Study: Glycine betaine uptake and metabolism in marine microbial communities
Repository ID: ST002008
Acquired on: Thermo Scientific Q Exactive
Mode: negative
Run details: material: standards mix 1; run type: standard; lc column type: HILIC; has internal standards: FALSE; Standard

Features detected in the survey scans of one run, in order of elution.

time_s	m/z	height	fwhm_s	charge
275	114.019	1.1e5	6	-
276	316.739	5.2e5	12	-
276	318.738	2.3e5	10	-
276	61.005	2.1e5	13	-
276	129.091	1.3e5	28	-
277	215.837	3.7e5	14	-
277	228.932	1.9e5	8	-
277	226.830	1.9e5	19	-
278	154.087	1.2e5	26	-
280	211.882	2.6e5	9	-
280	201.088	1.4e5	24	-
283	61.026	2.8e5	14	-
283	215.074	1.2e5	8	-
285	60.870	6.0e5	8	-
286	161.913	1.4e5	10	-
286	72.008	1.0e5	10	-
287	92.024	7.4e5	5	-
287	120.056	5.1e5	6	-
287	81.045	4.9e5	3	-
287	121.051	4.4e5	5	-
287	105.045	4.3e5	7	-
287	157.051	4.0e5	5	-
287	159.067	3.6e5	5	-
287	84.008	2.6e5	46	-
287	111.019	1.4e5	8	-
291	61.017	7.3e5	8	-
291	114.935	6.0e5	5	-
291	89.023	1.2e5	6	-
292	61.017	5.1e5	18	-
292	60.967	3.7e5	19	-
292	61.991	2.2e5	19	-
292	154.087	1.2e5	13	-
293	60.870	5.0e5	5	-
294	88.003	2.2e5	18	-
294	214.080	1.5e5	16	-
296	82.029	4.4e5	6	-
296	163.062	3.7e5	3	-
296	99.019	2.9e5	7	-
296	81.045	2.6e5	13	-
296	130.040	2.4e5	7	-
296	111.055	2.2e5	14	-
296	95.024	2.2e5	9	-
296	131.035	2.2e5	8	-
296	157.051	2.2e5	5	-
296	171.067	2.2e5	6	-
296	114.019	2.0e5	4	-
296	118.040	2.0e5	11	-
296	111.019	1.2e5	12	-
297	228.045	2.0e5	34	-
297	228.932	9.0e4	7	-
298	61.027	3.6e5	18	-
298	115.039	2.4e5	48	-
301	60.763	1.6e5	7	-
301	239.140	1.0e5	7	-
302	91.029	7.1e5	5	-
302	82.040	6.9e5	5	-
302	92.024	5.9e5	7	-
302	136.051	3.3e5	11	-
302	148.051	2.3e5	13	-
303	60.973	1.9e5	8	-
303	210.059	1.2e5	5	-
304	162.959	1.2e5	14	-
308	99.925	1.8e5	36	-
308	188.939	1.0e5	7	-
308	96.008	9.6e4	7	-
309	76.969	1.4e5	16	-
310	227.202	1.5e5	70	-
310	186.078	1.1e5	4	-
311	129.091	1.3e5	36	-
311	109.941	1.3e5	10	-
311	159.067	1.1e5	11	-
312	132.056	5.7e5	5	-
312	91.029	4.4e5	5	-
312	120.056	3.5e5	4	-
312	121.051	3.0e5	4	-
312	105.045	2.7e5	6	-
312	136.051	2.0e5	13	-
312	134.035	1.9e5	14	-
312	111.055	1.1e5	15	-
312	184.007	9.3e4	9	-
314	228.039	2.1e5	27	-
314	103.998	1.1e5	16	-
314	336.328	1.1e5	9	-
314	129.055	1.6e5	5	-
314	105.935	1.4e5	46	-
316	157.086	9.9e4	12	-
317	123.055	2.4e5	14	-
317	150.067	2.3e5	4	-
317	193.050	2.0e5	72	-
318	61.004	2.6e5	8	-
318	61.010	2.2e5	18	-
319	60.967	4.7e5	7	-
319	61.027	3.3e5	26	-
319	60.980	2.6e5	11	-
320	339.905	5.5e5	76	-
320	133.051	1.7e5	14	-
320	94.029	1.1e5	19	-
321	88.003	1.7e5	9	-
322	114.935	7.0e5	31	-
323	184.007	1.2e5	6	-
324	74.024	3.1e5	39	-
325	135.043	3.2e5	18	-
326	197.042	2.3e5	19	-
327	61.017	6.0e5	8	-
327	204.088	9.0e4	15	-
328	233.972	2.2e5	24	-
329	148.051	1.5e5	12	-
329	96.008	1.4e5	28	-
330	94.992	9.8e4	11	-
331	61.005	2.2e5	26	-
331	184.007	1.2e5	6	-
332	114.935	6.7e5	13	-
332	71.013	5.5e5	35	-
332	164.035	2.5e5	89	-
332	213.073	1.6e5	29	-
332	160.097	1.5e5	27	-
332	144.974	1.0e5	7	-
333	131.053	3.5e5	28	-
334	239.140	1.3e5	12	-
335	210.059	2.0e5	25	-
336	114.019	1.1e5	7	-
337	186.149	3.1e5	25	-
338	248.150	1.1e5	22	-
338	89.023	9.6e4	6	-
339	292.141	3.8e5	35	-
340	230.140	4.0e5	32	-
340	376.123	1.8e5	38	-
342	316.152	1.3e5	5	-
342	103.998	1.0e5	17	-
342	125.899	8.6e4	21	-
342	281.249	1.2e5	16	-
343	293.176	3.4e5	74	1
343	228.034	2.0e5	48	-
343	115.039	1.7e5	15	-
344	114.935	6.9e5	30	-
344	60.957	4.0e5	24	-
345	120.056	6.4e5	6	-
345	92.024	6.1e5	5	-
345	148.051	5.0e5	9	-
345	163.062	4.6e5	8	-
345	130.040	4.2e5	5	-
345	123.055	3.6e5	8	-
345	136.051	3.6e5	7	-
345	105.045	3.5e5	25	-
345	134.035	3.4e5	17	-
345	99.019	3.1e5	5	-
345	111.055	3.1e5	7	-
345	111.019	2.3e5	13	-
345	114.019	1.6e5	11	-
346	61.027	3.3e5	18	-
346	61.009	1.9e5	10	-
346	88.047	1.7e5	10	-
347	99.008	2.5e5	27	-
347	95.983	2.3e5	18	-
347	215.074	1.6e5	36	-
347	72.992	1.3e5	20	-
348	208.061	1.1e5	7	-
349	121.051	4.7e5	7	-
349	81.045	2.8e5	11	-
351	60.979	1.9e5	13	-
351	228.037	1.6e5	9	-
352	87.008	1.0e5	15	-
352	171.102	9.0e4	9	-
353	172.007	2.2e5	18	-
353	61.017	4.7e5	9	-
353	60.967	3.9e5	6	-
353	61.003	2.5e5	26	-
354	138.019	1.1e5	18	-
355	61.027	2.5e5	6	-
355	103.998	1.4e5	20	-
356	129.055	9.7e4	11	-
357	61.036	2.6e5	47	-
357	63.999	1.4e5	13	-
357	336.328	1.3e5	21	-
358	227.201	1.9e5	26	-
358	162.959	1.0e5	6	-
358	96.975	8.3e4	16	-
359	99.925	1.8e5	89	-
359	115.003	9.9e4	6	-
359	228.070	8.4e4	7	-
360	136.051	2.4e5	12	-
360	133.051	2.0e5	16	-
360	159.067	1.7e5	7	-
361	183.974	6.8e5	18	-
362	60.870	6.2e5	18	-
362	72.992	1.3e5	27	-
363	60.979	2.2e5	23	-
363	122.967	9.7e4	19	-
364	316.152	1.1e5	35	-
365	227.201	1.8e5	61	-
367	281.249	1.0e5	10	-
369	60.967	4.2e5	14	-
369	239.140	1.4e5	31	-
369	88.003	1.3e5	44	-
370	132.056	6.1e5	5	-
370	61.005	2.4e5	23	-
370	136.039	1.7e5	18	-
370	102.055	9.9e4	22	-
372	114.935	6.7e5	52	-
375	63.999	1.8e5	13	-
376	188.939	1.2e5	32	-
377	65.013	3.7e5	13	-
377	99.019	1.3e5	8	-
378	61.027	3.0e5	14	-
378	228.932	1.4e5	31	-
380	68.013	2.4e5	8	-
380	210.059	1.6e5	35	-
381	61.036	2.4e5	8	-
381	141.001	1.1e5	5	-
382	60.870	5.8e5	20	-
382	184.007	9.2e4	17	-
383	76.969	1.4e5	65	-
383	88.003	9.8e4	14	-
384	61.998	1.6e5	10	-
384	92.049	1.1e5	14	-
384	336.328	9.6e4	6	-
385	171.067	7.4e5	5	-
385	91.029	6.7e5	7	-
385	105.045	6.5e5	4	-
385	118.040	6.1e5	6	-
385	121.051	5.9e5	5	-
385	120.056	5.6e5	4	-
385	130.040	5.5e5	5	-
385	157.051	4.7e5	7	-
385	133.051	4.0e5	8	-
385	150.066	3.3e5	21	-
385	163.062	3.1e5	6	-
385	143.915	1.6e5	12	-
386	239.140	1.6e5	52	-
388	82.040	6.0e5	6	-
388	92.024	5.3e5	10	-
388	134.035	2.9e5	15	-
388	111.055	1.6e5	10	-
391	162.959	1.7e5	46	-
391	141.000	9.4e4	7	-
392	156.942	1.3e5	23	-
394	132.056	6.8e5	5	-
394	121.051	1.9e5	6	-
394	130.040	1.9e5	6	-
394	110.035	1.7e5	4	-
394	107.024	1.5e5	6	-
397	180.958	2.2e5	28	-
397	214.080	1.4e5	87	-
397	72.992	1.1e5	6	-
397	246.930	1.8e5	29	-
399	61.036	2.6e5	32	-
399	228.029	1.9e5	39	-
399	188.939	1.3e5	6	-
399	154.087	1.2e5	20	-
399	138.019	1.2e5	10	-
401	96.008	1.3e5	5	-
402	213.073	1.5e5	24	-
402	194.906	9.7e4	8	-
404	61.004	3.4e5	12	-
405	145.051	5.6e5	6	-
405	61.017	4.8e5	7	-
405	82.040	4.8e5	5	-
405	82.029	4.3e5	5	-
405	92.024	4.1e5	6	-
405	65.013	3.8e5	5	-
405	81.045	3.0e5	8	-
405	163.062	2.9e5	6	-
405	68.013	2.8e5	9	-
405	136.051	2.6e5	15	-
405	147.067	2.1e5	10	-
405	111.055	1.9e5	10	-
405	157.051	1.9e5	9	-
405	133.051	1.7e5	10	-
405	159.067	1.6e5	15	-
405	99.019	1.6e5	6	-
405	130.040	1.5e5	9	-
406	61.005	1.8e5	5	-
406	129.091	1.8e5	105	-
406	171.102	6.9e4	5	-
407	60.870	6.8e5	24	-
408	228.932	1.1e5	9	-
408	76.990	1.0e5	6	-
410	237.124	4.9e5	152	-
412	100.039	8.6e4	6	-
413	60.973	1.4e5	7	-
413	88.003	1.4e5	22	-
413	147.044	1.3e5	10	-
415	87.008	1.0e5	8	-
415	173.082	1.0e5	8	-
417	102.055	1.1e5	9	-
417	188.939	9.3e4	5	-
418	63.999	1.8e5	23	-
419	73.028	6.4e5	40	-
419	210.059	1.2e5	7	-
420	264.109	1.7e5	25	-
421	60.967	5.2e5	7	-
421	68.013	3.2e5	6	-
421	228.024	1.9e5	15	-
421	111.055	1.8e5	8	-
421	65.997	1.5e5	6	-
421	228.070	1.4e5	6	-
421	124.051	1.3e5	10	-
421	146.072	1.0e5	7	-
422	92.024	3.5e5	8	-
422	123.055	2.5e5	5	-
422	131.035	2.1e5	14	-
422	95.024	1.4e5	6	-
423	61.027	3.1e5	7	-
423	61.010	1.6e5	20	-
423	175.062	1.1e5	10	-
423	115.003	9.2e4	5	-
424	61.005	2.8e5	21	-
424	94.992	1.2e5	28	-
425	96.056	9.8e4	13	-
428	76.990	1.0e5	5	-
429	61.017	6.0e5	7	-
429	61.004	3.7e5	6	-
430	132.056	7.3e5	20	-
430	61.027	3.4e5	25	-
430	121.051	3.3e5	9	-
430	105.045	2.6e5	14	-
430	118.040	2.1e5	17	-
431	60.967	5.3e5	7	-
431	145.051	4.3e5	13	-
431	133.051	2.4e5	12	-
431	159.067	2.2e5	5	-
431	157.051	2.0e5	25	-
431	198.078	1.6e5	10	-
431	144.056	1.5e5	10	-
432	213.073	1.5e5	23	-
433	165.019	3.2e5	75	-
433	60.957	1.8e5	5	-
434	176.991	2.0e5	28	-
434	228.022	1.9e5	9	-
434	164.035	1.6e5	25	-
436	91.029	6.4e5	6	-
436	82.040	5.4e5	5	-
436	92.024	4.9e5	6	-
436	134.035	4.0e5	5	-
436	148.051	3.5e5	7	-
436	163.062	3.2e5	11	-
436	136.051	2.9e5	18	-
436	86.024	2.9e5	10	-
436	122.035	2.9e5	10	-
436	130.040	2.4e5	16	-
436	99.019	2.3e5	5	-
436	162.067	1.3e5	5	-
437	105.935	2.2e5	31	-
437	115.003	1.5e5	15	-
438	123.901	2.2e5	48	-
438	75.993	1.7e5	46	-
438	72.992	1.4e5	34	-
438	239.987	1.3e5	8	-
438	156.942	1.1e5	19	-
438	112.022	3.6e5	29	-
438	210.059	1.5e5	40	-
438	122.966	8.3e4	11	-
439	129.055	1.3e5	6	-
439	246.930	8.0e4	6	-
441	138.019	9.8e4	14	-
441	333.010	9.7e4	6	-
442	204.087	1.2e5	11	-
443	60.870	7.2e5	11	-
444	132.056	6.1e5	16	-
444	145.051	3.4e5	5	-
444	193.050	1.1e5	7	-
445	214.081	2.0e5	20	-
445	76.969	1.1e5	6	-
445	113.023	1.1e5	19	-
445	146.973	1.0e5	13	-
447	114.935	5.3e5	14	-
447	95.024	1.2e5	12	-
448	140.965	2.3e5	38	-
448	126.986	1.9e5	28	-
448	228.021	2.0e5	16	-
449	194.989	1.1e5	11	-
450	81.045	2.2e5	36	-
450	136.051	2.0e5	35	-
450	114.019	1.4e5	12	-
450	213.073	1.3e5	5	-
450	124.051	1.2e5	12	-
450	254.935	1.2e5	22	-
451	112.016	9.4e4	11	-
452	165.022	6.7e5	32	-
452	133.051	1.9e5	9	-
452	193.050	1.4e5	6	-
452	87.008	1.1e5	17	-
452	228.070	1.1e5	13	-
453	134.035	2.3e5	12	-
453	68.013	2.1e5	13	-
453	187.097	1.3e5	22	-
453	99.019	1.1e5	6	-
454	60.870	6.2e5	6	-
455	114.935	5.0e5	5	-
455	61.005	3.1e5	11	-
455	100.039	9.1e4	11	-
458	60.974	1.3e5	10	-
460	72.992	1.0e5	11	-
460	99.925	8.8e4	14	-
461	60.870	5.9e5	7	-
461	132.983	2.6e5	38	-
461	103.998	1.8e5	15	-
461	283.130	3.2e5	19	-
461	156.942	1.4e5	14	-
462	74.024	4.1e5	25	-
